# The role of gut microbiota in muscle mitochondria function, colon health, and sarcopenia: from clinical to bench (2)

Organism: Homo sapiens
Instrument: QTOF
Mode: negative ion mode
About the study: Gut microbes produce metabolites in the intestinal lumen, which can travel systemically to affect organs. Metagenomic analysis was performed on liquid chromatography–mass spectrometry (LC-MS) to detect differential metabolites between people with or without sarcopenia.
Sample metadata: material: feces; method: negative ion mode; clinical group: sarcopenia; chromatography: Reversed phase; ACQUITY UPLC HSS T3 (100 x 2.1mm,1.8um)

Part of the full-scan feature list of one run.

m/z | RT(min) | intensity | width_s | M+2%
307.889 | 2.41 | 6.0e2 | 2 | -
578.228 | 2.41 | 5.1e2 | 6 | -
304.024 | 2.41 | 5.0e2 | 2 | -
81.035 | 2.41 | 4.6e2 | 5 | -
216.048 | 2.41 | 4.5e2 | 3 | -
251.021 | 2.41 | 3.9e2 | 2 | -
85.066 | 2.42 | 1.3e3 | 3 | -
257.932 | 2.42 | 1.2e3 | 3 | -
291.912 | 2.42 | 1.1e3 | 3 | -
293.910 | 2.42 | 9.0e2 | 3 | -
213.075 | 2.42 | 5.7e2 | 3 | -
271.912 | 2.42 | 5.5e2 | 3 | -
551.210 | 2.42 | 5.3e2 | 8 | -
113.061 | 2.42 | 4.7e2 | 3 | -
189.029 | 2.42 | 3.9e2 | 2 | -
279.980 | 2.42 | 3.4e2 | 2 | -
189.077 | 2.44 | 5.9e2 | 3 | -
187.061 | 2.44 | 4.3e2 | 3 | -
281.248 | 2.44 | 2.7e2 | 4 | -
155.072 | 2.45 | 5.4e2 | 2 | -
130.944 | 2.46 | 3.6e2 | 13 | -
269.067 | 2.46 | 7.1e2 | 3 | -
181.839 | 2.46 | 2.9e2 | 5 | -
224.826 | 2.47 | 5.6e2 | 130 | -
259.128 | 2.47 | 3.4e2 | 2 | -
185.875 | 2.47 | 2.5e2 | 3 | -
158.082 | 2.49 | 5.7e2 | 7 | -
173.081 | 2.49 | 2.9e2 | 3 | -
239.092 | 2.50 | 1.3e3 | 3 | -
99.045 | 2.50 | 6.3e2 | 4 | -
363.951 | 2.50 | 4.1e2 | 2 | -
119.947 | 2.50 | 2.8e2 | 4 | -
179.057 | 2.51 | 6.1e2 | 3 | -
254.949 | 2.51 | 3.2e2 | 5 | -
268.954 | 2.51 | 2.4e2 | 4 | -
184.885 | 2.51 | 4.4e2 | 5 | -
222.077 | 2.52 | 4.4e2 | 2 | -
217.850 | 2.52 | 2.7e2 | 3 | -
983.991 | 2.52 | 2.6e2 | 7 | -
227.904 | 2.54 | 3.3e2 | 15 | -
393.892 | 2.55 | 2.9e2 | 5 | -
190.054 | 2.56 | 9.3e2 | 3 | -
186.883 | 2.56 | 3.4e2 | 4 | -
203.832 | 2.57 | 3.6e2 | 21 | -
163.076 | 2.58 | 6.5e2 | 2 | -
101.025 | 2.58 | 5.7e2 | 3 | -
225.076 | 2.59 | 1.3e3 | 2 | -
324.022 | 2.60 | 1.1e3 | 3 | -
281.114 | 2.60 | 5.2e2 | 2 | -
186.856 | 2.61 | 3.2e2 | 9 | -
955.970 | 2.61 | 2.7e2 | 7 | -
194.045 | 2.61 | 1.1e3 | 3 | -
294.045 | 2.61 | 8.5e2 | 2 | -
225.064 | 2.61 | 7.6e2 | 2 | -
158.847 | 2.61 | 5.2e2 | 167 | -
137.024 | 2.61 | 5.0e2 | 3 | -
181.073 | 2.62 | 6.2e2 | 3 | -
214.880 | 2.63 | 3.9e2 | 49 | -
124.892 | 2.63 | 2.9e2 | 5 | -
245.895 | 2.66 | 4.6e2 | 40 | -
201.025 | 2.66 | 3.0e2 | 2 | -
187.861 | 2.66 | 6.9e2 | 92 | -
210.900 | 2.66 | 3.9e2 | 16 | -
254.949 | 2.66 | 3.0e2 | 3 | -
268.953 | 2.66 | 3.0e2 | 3 | -
184.883 | 2.68 | 4.4e2 | 49 | -
319.925 | 2.71 | 7.8e2 | 3 | -
317.928 | 2.71 | 7.5e2 | 3 | -
169.077 | 2.71 | 6.6e2 | 5 | -
458.261 | 2.71 | 6.0e2 | 3 | -
189.858 | 2.71 | 4.7e2 | 93 | -
293.150 | 2.71 | 3.3e2 | 2 | -
145.051 | 2.72 | 6.6e2 | 3 | -
254.948 | 2.72 | 3.5e2 | 19 | -
167.908 | 2.72 | 3.0e2 | 4 | -
217.861 | 2.72 | 2.9e2 | 7 | -
230.996 | 2.73 | 6.8e2 | 5 | -
413.087 | 2.75 | 4.3e2 | 3 | -
201.835 | 2.75 | 5.6e2 | 76 | -
514.892 | 2.75 | 2.8e2 | 5 | -
166.866 | 2.76 | 3.5e2 | 7 | -
94.030 | 2.76 | 3.4e2 | 2 | -
177.845 | 2.77 | 8.4e2 | 57 | -
223.061 | 2.77 | 4.4e2 | 2 | -
203.092 | 2.77 | 3.4e2 | 7 | -
210.900 | 2.78 | 3.3e2 | 3 | -
220.847 | 2.78 | 3.2e2 | 11 | -
201.889 | 2.79 | 7.5e2 | 56 | -
981.016 | 2.79 | 3.4e2 | 48 | -
137.061 | 2.80 | 5.2e2 | 3 | -
181.049 | 2.80 | 5.4e2 | 2 | -
181.839 | 2.81 | 4.3e2 | 33 | -
232.975 | 2.81 | 3.4e2 | 12 | -
185.875 | 2.81 | 3.4e2 | 12 | -
393.892 | 2.81 | 3.3e2 | 9 | -
343.199 | 2.81 | 3.1e2 | 2 | -
197.903 | 2.82 | 5.0e2 | 97 | -
194.046 | 2.82 | 4.1e2 | 2 | -
145.051 | 2.83 | 8.0e2 | 3 | -
983.989 | 2.83 | 2.8e2 | 5 | -
